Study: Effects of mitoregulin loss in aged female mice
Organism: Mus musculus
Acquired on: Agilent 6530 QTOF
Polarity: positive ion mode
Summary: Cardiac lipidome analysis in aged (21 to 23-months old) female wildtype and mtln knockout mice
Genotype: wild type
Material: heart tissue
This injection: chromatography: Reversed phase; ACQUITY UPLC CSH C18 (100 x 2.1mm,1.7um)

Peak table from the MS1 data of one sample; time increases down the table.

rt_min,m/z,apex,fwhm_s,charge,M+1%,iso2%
8.12,754.606,2.9e3,16,1,34,-
8.12,391.287,2.7e3,18,1,37,-
8.12,1516.122,2.6e3,6,1,87,63
8.13,791.550,2.6e4,9,-,-,-
8.13,684.556,2.5e4,6,1,49,13
8.13,830.566,4.4e3,21,1,56,-
8.13,1543.125,2.9e3,9,-,-,-
8.14,816.564,8.0e3,5,1,49,-
8.14,847.638,3.8e3,8,-,-,-
8.14,517.888,2.9e3,18,-,-,-
8.16,130.159,2.6e4,16,1,9,-
8.16,842.610,4.7e3,6,1,57,-
8.16,804.587,3.4e3,5,-,-,-
8.16,828.558,2.4e3,7,1,56,-
8.17,195.122,9.4e3,16,1,11,-
8.17,118.086,9.3e3,14,1,8,-
8.17,1630.172,5.9e3,6,1,77,43
8.17,884.613,4.3e3,4,1,56,-
8.17,1607.171,4.2e3,5,-,-,-
8.17,1626.141,3.9e3,4,1,101,104
8.17,151.096,3.1e3,14,-,-,-
8.17,1623.198,3.0e3,4,-,-,-
8.17,186.058,2.7e3,14,-,-,-
8.17,390.312,2.7e3,14,2,58,-
8.17,344.228,2.5e3,14,-,-,-
8.17,851.091,2.3e3,4,1,67,-
8.17,1670.196,1.9e3,4,1,93,-
8.17,1596.161,1.9e3,6,-,-,-
8.18,1512.105,6.0e3,9,-,-,-
8.18,1672.216,5.3e3,4,1,98,59
8.18,1648.213,4.6e3,4,1,80,-
8.18,874.579,3.7e3,4,1,41,23
8.18,1646.196,2.2e3,5,1,85,-
8.18,559.517,2.2e3,3,-,-,-
8.18,610.623,2.1e3,3,-,-,-
8.19,1610.155,2.9e3,14,1,91,-
8.19,628.783,2.9e3,4,3,106,-
8.19,942.670,1.9e3,6,2,116,-
8.20,1430.999,1.0e4,5,1,91,46
8.20,1544.105,1.0e4,6,1,94,52
